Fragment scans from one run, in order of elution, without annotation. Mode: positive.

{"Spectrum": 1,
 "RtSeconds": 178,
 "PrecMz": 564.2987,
 "peaks": [[161.9635, 0.028], [309.2723, 0.023], [392.2936, 0.020], [443.2223, 0.525], [444.2322, 0.027], [461.2334, 0.029], [461.2552, 0.026], [503.2272, 0.018], [504.2765, 1.000], [564.2964, 0.605]]}

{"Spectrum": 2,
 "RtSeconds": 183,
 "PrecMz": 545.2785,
 "peaks": [[144.9445, 0.014], [165.0309, 0.020], [183.0406, 0.123], [229.0020, 0.274], [361.0928, 0.015], [379.1061, 0.099], [435.1688, 1.000], [545.2795, 0.458]]}

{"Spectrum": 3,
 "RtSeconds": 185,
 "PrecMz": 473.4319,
 "peaks": [[59.0630, 0.531], [88.0746, 0.034], [88.1133, 0.600], [220.1712, 0.043], [301.1401, 0.054], [306.1892, 0.038], [413.2634, 1.000], [414.2707, 0.114], [415.2712, 0.027], [471.7622, 0.025]]}

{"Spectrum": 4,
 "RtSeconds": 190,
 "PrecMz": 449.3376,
 "peaks": [[59.0627, 0.495], [104.9924, 0.024], [307.2458, 0.007], [315.2219, 0.022], [367.2798, 0.283], [368.3368, 0.005], [389.2615, 0.071], [393.0654, 0.007], [407.2568, 0.005], [449.3351, 1.000]]}

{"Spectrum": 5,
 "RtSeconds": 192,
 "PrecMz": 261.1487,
 "peaks": [[98.9770, 1.000], [99.9780, 0.482], [139.9991, 0.571], [141.0052, 0.270], [159.0380, 0.858], [160.0029, 0.431], [201.0550, 0.322], [219.0479, 0.336], [244.1402, 0.709], [244.2008, 0.355]]}

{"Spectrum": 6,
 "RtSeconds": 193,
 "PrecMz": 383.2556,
 "peaks": [[301.1411, 0.051], [309.2015, 0.007], [323.2258, 0.603], [324.2290, 0.021], [341.2314, 0.023], [365.3281, 0.010], [383.2556, 1.000]]}

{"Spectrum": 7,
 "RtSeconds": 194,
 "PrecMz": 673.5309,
 "peaks": [[329.2422, 1.000], [367.2793, 0.198], [389.2630, 0.066], [613.4933, 0.017], [673.5327, 0.762]]}

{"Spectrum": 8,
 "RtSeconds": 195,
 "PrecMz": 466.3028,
 "peaks": [[294.3136, 0.667], [312.3255, 0.293], [323.2167, 0.136], [324.2290, 0.365], [405.2297, 0.167], [406.2295, 0.585], [431.2614, 1.000], [448.3128, 0.471], [449.2805, 0.143], [449.3710, 0.166]]}

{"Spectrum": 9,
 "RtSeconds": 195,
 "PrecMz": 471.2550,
 "peaks": [[301.1541, 0.009], [327.2882, 0.025], [328.2905, 0.110], [329.2372, 0.007], [413.2673, 0.204], [427.1956, 0.008], [436.2901, 0.045], [453.4015, 0.006], [454.3036, 0.035], [471.2555, 1.000]]}

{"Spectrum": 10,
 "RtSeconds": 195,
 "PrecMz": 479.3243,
 "peaks": [[59.0625, 0.123], [88.1126, 0.222], [89.1165, 0.066], [309.2094, 0.080], [383.2540, 0.027], [413.2564, 0.020], [419.2193, 0.062], [443.2499, 0.025], [443.2681, 0.025], [479.3276, 1.000]]}

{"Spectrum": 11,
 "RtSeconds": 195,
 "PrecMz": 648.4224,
 "peaks": [[175.1149, 0.018], [185.1146, 0.023], [259.1525, 0.084], [310.1410, 0.038], [323.2236, 0.121], [339.2869, 0.083], [390.2761, 0.055], [507.4028, 0.177], [607.4946, 0.137], [648.4194, 1.000]]}

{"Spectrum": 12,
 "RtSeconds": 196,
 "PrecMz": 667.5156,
 "peaks": [[301.1418, 0.006], [309.2105, 0.133], [323.2264, 0.135], [341.2334, 0.005], [365.2314, 0.006], [383.2483, 0.030], [607.4962, 0.163], [667.5171, 1.000]]}

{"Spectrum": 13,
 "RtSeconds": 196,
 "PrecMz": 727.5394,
 "peaks": [[309.2103, 0.080], [323.2275, 0.041], [383.2484, 0.051], [443.2649, 0.165], [607.4932, 0.092], [667.5203, 1.000], [668.5179, 0.020], [727.5340, 0.214]]}

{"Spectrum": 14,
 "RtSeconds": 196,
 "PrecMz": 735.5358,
 "peaks": [[184.0685, 0.082], [185.0793, 0.060], [345.2214, 0.051], [362.2970, 0.035], [391.3151, 0.037], [408.3009, 0.056], [429.2420, 0.207], [550.4759, 0.039], [675.5245, 0.106], [735.5275, 1.000]]}

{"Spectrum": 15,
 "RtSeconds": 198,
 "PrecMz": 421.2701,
 "peaks": [[112.9998, 0.135], [169.0259, 0.834], [338.1978, 0.057], [338.9680, 0.056], [339.2023, 0.133], [347.3040, 0.061], [380.2350, 0.071], [386.3486, 0.145], [403.3660, 0.081], [421.2759, 1.000]]}

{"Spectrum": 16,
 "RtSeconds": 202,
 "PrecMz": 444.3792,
 "peaks": [[59.0630, 0.350], [323.2271, 0.018], [324.2289, 0.059], [377.3457, 0.017], [395.3203, 0.014], [395.3564, 0.016], [409.3689, 0.020], [427.3399, 0.018], [427.3800, 0.031], [444.3800, 1.000]]}

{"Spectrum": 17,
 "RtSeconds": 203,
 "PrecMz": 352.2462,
 "peaks": [[59.0608, 0.042], [74.0976, 1.000], [88.1149, 0.051], [149.0175, 0.033], [207.1301, 0.053], [279.0919, 0.091], [289.9078, 0.124], [317.2485, 0.065], [335.2974, 0.033], [352.2455, 0.500]]}

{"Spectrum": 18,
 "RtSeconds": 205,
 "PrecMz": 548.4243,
 "peaks": [[119.0841, 0.302], [133.0622, 0.073], [263.1316, 0.115], [397.1966, 0.206], [411.1714, 0.132], [487.2462, 0.086], [489.2440, 0.086], [531.2735, 1.000], [539.9229, 0.196], [548.4247, 0.625]]}

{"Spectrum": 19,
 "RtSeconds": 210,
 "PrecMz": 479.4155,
 "peaks": [[88.0762, 0.014], [88.1127, 1.000], [89.1156, 0.210], [413.2732, 0.015], [419.2359, 0.010], [420.3137, 0.011]]}

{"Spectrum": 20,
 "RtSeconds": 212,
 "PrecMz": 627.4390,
 "peaks": [[59.0624, 0.054], [237.0991, 0.025], [301.1276, 0.012], [301.1457, 0.039], [359.2935, 0.012], [413.2719, 0.038], [567.2545, 0.013], [610.4031, 0.011], [610.4833, 0.011], [627.4380, 1.000]]}

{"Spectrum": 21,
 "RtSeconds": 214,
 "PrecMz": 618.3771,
 "peaks": [[88.1122, 0.126], [441.3123, 0.017], [455.3597, 0.020], [531.2689, 0.014], [558.2439, 0.013], [558.3406, 0.017], [601.3846, 0.016], [601.4296, 0.012], [616.4275, 0.027], [618.3721, 1.000]]}

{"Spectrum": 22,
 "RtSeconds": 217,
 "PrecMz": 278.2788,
 "peaks": [[98.9756, 0.098], [107.0679, 0.016], [121.0273, 0.043], [149.0225, 1.000], [158.0122, 0.157], [205.0876, 0.167], [218.0682, 0.021], [237.0756, 0.019], [243.1170, 0.016], [261.1347, 0.030]]}

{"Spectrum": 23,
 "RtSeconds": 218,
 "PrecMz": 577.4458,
 "peaks": [[173.1598, 0.081], [397.2048, 0.055], [413.2542, 0.061], [413.2752, 0.063], [457.1597, 0.059], [532.2761, 0.079], [532.2885, 0.079], [560.3569, 0.065], [568.9307, 0.262], [577.4447, 1.000]]}

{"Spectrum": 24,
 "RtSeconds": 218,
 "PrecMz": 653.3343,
 "peaks": [[181.0269, 0.031], [369.1825, 0.605], [447.1675, 0.191], [541.1582, 0.071], [580.2596, 0.051], [597.2200, 0.133], [597.2742, 0.034], [621.3044, 0.030], [636.3350, 0.200], [653.3347, 1.000]]}

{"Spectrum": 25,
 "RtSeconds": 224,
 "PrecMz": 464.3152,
 "peaks": [[74.0978, 0.471], [124.9991, 0.054], [165.0897, 0.045], [181.0245, 0.079], [184.0717, 0.057], [423.3240, 0.196], [429.3723, 0.038], [447.2866, 1.000], [447.3871, 0.038], [464.3130, 0.449]]}

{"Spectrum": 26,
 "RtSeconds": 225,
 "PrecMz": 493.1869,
 "peaks": [[102.1295, 0.257], [103.0874, 0.074], [103.1291, 0.080], [117.0092, 0.150], [291.1149, 0.029], [463.1560, 0.057], [463.1825, 0.197], [475.3080, 0.021], [475.3941, 0.021], [493.1911, 1.000]]}

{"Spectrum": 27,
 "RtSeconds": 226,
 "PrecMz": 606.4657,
 "peaks": [[59.0507, 0.029], [115.1110, 0.030], [173.1555, 0.063], [231.1942, 0.034], [233.1751, 0.024], [289.2386, 0.021], [347.2821, 0.023], [405.3186, 0.031], [597.9520, 0.136], [606.4696, 1.000]]}

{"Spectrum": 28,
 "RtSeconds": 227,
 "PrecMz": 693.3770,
 "peaks": [[59.0626, 0.032], [301.1411, 0.046], [302.1417, 0.041], [303.1510, 0.032], [413.2658, 0.083], [414.2690, 0.229], [415.2744, 0.184], [578.5195, 0.116], [691.2089, 0.023], [693.3837, 1.000]]}

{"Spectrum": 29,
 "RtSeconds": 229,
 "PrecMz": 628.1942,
 "peaks": [[223.0636, 0.260], [266.9999, 0.172], [281.0517, 0.181], [341.0186, 0.171], [355.0707, 0.851], [371.1020, 1.000], [429.0872, 0.176], [445.1198, 0.309], [593.1586, 0.097], [628.1954, 0.669]]}

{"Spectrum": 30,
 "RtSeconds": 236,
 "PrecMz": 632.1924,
 "peaks": [[225.0612, 0.094], [357.0674, 0.299], [358.0701, 0.145], [359.0668, 0.207], [372.1007, 0.105], [373.1001, 0.422], [374.1009, 0.197], [375.0974, 0.264], [449.1130, 0.103], [632.1865, 1.000]]}

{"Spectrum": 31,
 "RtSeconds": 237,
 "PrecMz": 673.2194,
 "peaks": [[59.0628, 0.117], [393.3031, 0.014], [395.3113, 0.068], [532.4047, 0.022], [547.9911, 0.017], [560.0703, 0.019], [613.2932, 0.060], [628.9724, 0.018], [638.1469, 0.024], [673.2213, 1.000]]}

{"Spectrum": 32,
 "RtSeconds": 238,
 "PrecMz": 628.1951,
 "peaks": [[223.0621, 0.240], [266.9977, 0.175], [281.0507, 0.168], [341.0172, 0.156], [355.0697, 0.811], [371.1009, 1.000], [429.0888, 0.147], [445.1172, 0.307], [593.1562, 0.087], [628.1931, 0.819]]}

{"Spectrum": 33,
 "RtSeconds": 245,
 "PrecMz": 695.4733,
 "peaks": [[219.1749, 0.410], [305.2112, 0.042], [415.2706, 0.047], [460.2733, 0.064], [489.1793, 0.055], [578.5506, 0.046], [580.5414, 0.489], [597.4871, 0.052], [678.4503, 0.257], [695.4751, 1.000]]}

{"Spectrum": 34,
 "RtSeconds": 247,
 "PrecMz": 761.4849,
 "peaks": [[179.1061, 0.034], [184.0731, 0.019], [203.1427, 0.011], [219.1741, 0.706], [632.3339, 0.015], [688.3944, 0.033], [744.4582, 0.098], [759.0579, 0.008], [761.4846, 1.000]]}

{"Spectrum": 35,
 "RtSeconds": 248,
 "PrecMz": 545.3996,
 "peaks": [[149.0726, 0.047], [219.1803, 0.026], [338.3007, 0.278], [415.3351, 1.000], [425.3026, 0.031], [504.2323, 0.020], [510.3282, 0.045], [525.7098, 0.020], [527.3846, 0.583], [545.3997, 0.331]]}

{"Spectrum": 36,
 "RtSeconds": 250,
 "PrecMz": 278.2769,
 "peaks": [[98.9761, 0.077], [121.0322, 0.032], [149.0233, 1.000], [158.0107, 0.171], [159.0325, 0.018], [201.0471, 0.022], [205.0872, 0.116], [218.0742, 0.045], [243.1212, 0.023], [261.2394, 0.054]]}

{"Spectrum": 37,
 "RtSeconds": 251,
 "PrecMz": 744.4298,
 "peaks": [[119.0866, 0.046], [411.2017, 0.022], [497.1911, 0.022], [539.2912, 0.021], [563.2809, 0.025], [603.5287, 0.029], [629.5358, 0.111], [629.5583, 0.074], [699.3693, 0.168], [744.4328, 1.000]]}

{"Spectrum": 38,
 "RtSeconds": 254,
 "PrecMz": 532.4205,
 "peaks": [[119.0881, 0.038], [259.1527, 0.089], [313.2687, 0.127], [313.2838, 0.095], [412.1865, 0.039], [451.3660, 0.047], [472.3194, 0.035], [497.3865, 1.000], [515.4121, 0.164], [532.4224, 0.727]]}

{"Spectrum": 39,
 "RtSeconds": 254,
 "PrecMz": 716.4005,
 "peaks": [[119.0860, 0.120], [431.2299, 0.087], [539.2878, 0.049], [563.2794, 0.120], [565.3068, 0.309], [575.5052, 0.044], [601.5129, 0.205], [699.3685, 0.667], [699.5013, 0.034], [716.4022, 1.000]]}

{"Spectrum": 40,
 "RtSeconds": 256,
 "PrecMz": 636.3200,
 "peaks": [[563.2278, 0.031], [589.2845, 0.110], [619.2947, 1.000], [636.3229, 0.160]]}

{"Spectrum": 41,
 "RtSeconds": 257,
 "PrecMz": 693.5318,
 "peaks": [[173.1527, 0.044], [231.1955, 0.022], [301.1407, 0.043], [302.1448, 0.041], [413.2674, 0.068], [414.2705, 0.142], [415.2726, 0.127], [578.5238, 0.122], [685.0167, 0.055], [693.5267, 1.000]]}

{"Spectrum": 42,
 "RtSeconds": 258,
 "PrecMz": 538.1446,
 "peaks": [[207.0322, 0.366], [223.0632, 1.000], [225.0406, 0.033], [281.0509, 0.761], [297.0830, 0.111], [299.0622, 0.188], [397.3698, 0.037], [503.1046, 0.099], [521.1174, 0.454], [538.1452, 0.434]]}

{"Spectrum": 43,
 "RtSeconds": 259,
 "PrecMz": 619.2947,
 "peaks": [[117.0091, 0.016], [305.0920, 0.009], [361.1605, 0.014], [417.2266, 0.011], [507.1685, 0.007], [533.2192, 0.011], [559.0735, 0.007], [563.2318, 0.040], [589.2816, 0.118], [619.2914, 1.000]]}

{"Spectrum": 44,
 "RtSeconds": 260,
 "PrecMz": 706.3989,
 "peaks": [[88.1135, 0.136], [184.0711, 0.201], [413.2626, 0.033], [427.2720, 0.029], [428.2873, 0.074], [543.3538, 0.018], [591.5377, 0.047], [689.4242, 0.037], [689.5168, 0.021], [706.3975, 1.000]]}

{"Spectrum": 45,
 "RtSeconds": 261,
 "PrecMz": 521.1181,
 "peaks": [[207.0333, 0.365], [223.0631, 0.790], [281.0515, 1.000], [297.0801, 0.163], [299.0639, 0.150], [341.0255, 0.030], [433.3815, 0.039], [461.3001, 0.045], [503.1055, 0.108], [521.1165, 0.308]]}

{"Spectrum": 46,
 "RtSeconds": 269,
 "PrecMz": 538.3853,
 "peaks": [[207.0302, 0.313], [223.0620, 0.746], [281.0523, 1.000], [297.0824, 0.185], [299.0632, 0.177], [397.3648, 0.221], [415.0393, 0.090], [503.1067, 0.191], [521.1133, 0.406], [538.3840, 0.873]]}

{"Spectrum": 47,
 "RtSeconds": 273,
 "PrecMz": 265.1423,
 "peaks": [[121.0295, 0.058], [121.1038, 0.023], [149.0223, 1.000], [181.1125, 0.028], [182.0934, 0.028], [191.0682, 0.022], [205.0803, 0.142], [205.1108, 0.038], [206.9087, 0.030], [265.1407, 0.147]]}

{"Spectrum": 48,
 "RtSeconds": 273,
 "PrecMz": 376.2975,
 "peaks": [[147.1188, 0.017], [256.9692, 0.039], [267.2585, 0.017], [274.9808, 0.017], [341.1854, 0.051], [341.2761, 0.072], [341.3037, 0.121], [359.3095, 0.140], [359.3407, 0.046], [376.3009, 1.000]]}

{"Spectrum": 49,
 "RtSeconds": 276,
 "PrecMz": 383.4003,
 "peaks": [[81.0702, 0.048], [219.2159, 0.046], [301.1402, 1.000], [309.3172, 0.044], [309.3253, 0.036], [323.2166, 0.037], [341.3116, 0.038], [365.3305, 0.059], [366.3539, 0.043], [383.3959, 0.403]]}

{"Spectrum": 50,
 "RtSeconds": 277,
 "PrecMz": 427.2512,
 "peaks": [[164.9819, 0.108], [179.0012, 0.161], [180.9762, 0.026], [194.9952, 0.019], [247.0654, 0.089], [261.0712, 0.026], [267.2589, 0.025], [392.3765, 0.027], [410.3591, 0.020], [427.2508, 1.000]]}

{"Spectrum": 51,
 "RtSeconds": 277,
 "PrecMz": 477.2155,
 "peaks": [[215.1428, 0.103], [223.0515, 0.153], [243.1738, 0.041], [271.2057, 0.184], [279.1146, 0.278], [305.0339, 0.156], [335.1782, 0.548], [361.0967, 0.384], [417.1595, 1.000], [477.2172, 0.079]]}

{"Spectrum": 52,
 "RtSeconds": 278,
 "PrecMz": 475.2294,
 "peaks": [[147.0197, 0.065], [148.0235, 0.030], [229.0030, 0.041], [307.0405, 0.034], [362.0983, 0.036], [363.1042, 0.050], [417.1570, 0.075], [418.1588, 0.285], [419.1620, 1.000], [475.2244, 0.706]]}

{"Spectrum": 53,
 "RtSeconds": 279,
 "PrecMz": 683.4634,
 "peaks": [[336.1780, 0.024], [455.1274, 0.022], [510.1886, 0.078], [511.1874, 0.142], [566.2486, 0.057], [567.2508, 0.143], [621.3082, 0.038], [622.3087, 0.217], [623.3135, 1.000], [683.4601, 0.303]]}

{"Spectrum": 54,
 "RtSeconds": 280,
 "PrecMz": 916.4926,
 "peaks": [[335.1773, 0.012], [509.1833, 0.056], [565.2458, 0.097], [621.3096, 1.000], [638.3353, 0.484], [916.4822, 0.138]]}

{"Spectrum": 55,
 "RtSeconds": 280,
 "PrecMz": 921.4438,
 "peaks": [[301.1411, 0.163], [643.2914, 1.000], [921.4430, 0.752]]}

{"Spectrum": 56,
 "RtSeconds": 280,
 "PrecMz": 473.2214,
 "peaks": [[147.0206, 0.088], [165.0299, 0.040], [229.0009, 0.040], [305.0342, 0.041], [305.1296, 0.031], [361.0994, 0.092], [361.1940, 0.100], [417.1593, 1.000], [417.2519, 0.041], [473.2228, 0.469]]}

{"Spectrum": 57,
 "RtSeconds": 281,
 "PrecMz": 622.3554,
 "peaks": [[223.0520, 0.180], [279.1150, 0.168], [335.1777, 0.162], [336.1814, 0.190], [453.1240, 0.186], [454.1277, 0.287], [509.1858, 0.454], [510.1893, 1.000], [565.2494, 0.179], [566.2521, 0.853]]}

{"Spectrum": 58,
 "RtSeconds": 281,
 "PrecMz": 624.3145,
 "peaks": [[280.1175, 0.021], [337.1858, 0.019], [455.1300, 0.034], [456.1299, 0.028], [510.1910, 0.033], [511.1901, 0.115], [512.1923, 0.139], [567.2517, 0.057], [568.2552, 0.154], [624.3202, 1.000]]}

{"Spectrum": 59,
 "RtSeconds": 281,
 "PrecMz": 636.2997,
 "peaks": [[203.1453, 0.039], [219.1766, 0.643], [563.2125, 0.193], [619.2775, 0.068], [621.2635, 0.203], [621.3062, 1.000], [636.3083, 0.068]]}

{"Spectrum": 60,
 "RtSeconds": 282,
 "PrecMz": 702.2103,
 "peaks": [[223.0641, 0.177], [281.0515, 0.206], [297.0818, 0.141], [341.0184, 0.317], [355.0710, 0.700], [371.1017, 0.754], [429.0886, 0.547], [445.1212, 0.548], [667.1736, 0.220], [702.2137, 1.000]]}

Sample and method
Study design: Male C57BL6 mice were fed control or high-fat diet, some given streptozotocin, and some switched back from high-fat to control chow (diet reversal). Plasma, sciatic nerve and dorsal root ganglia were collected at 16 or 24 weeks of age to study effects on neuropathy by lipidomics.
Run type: pooled QC
Study: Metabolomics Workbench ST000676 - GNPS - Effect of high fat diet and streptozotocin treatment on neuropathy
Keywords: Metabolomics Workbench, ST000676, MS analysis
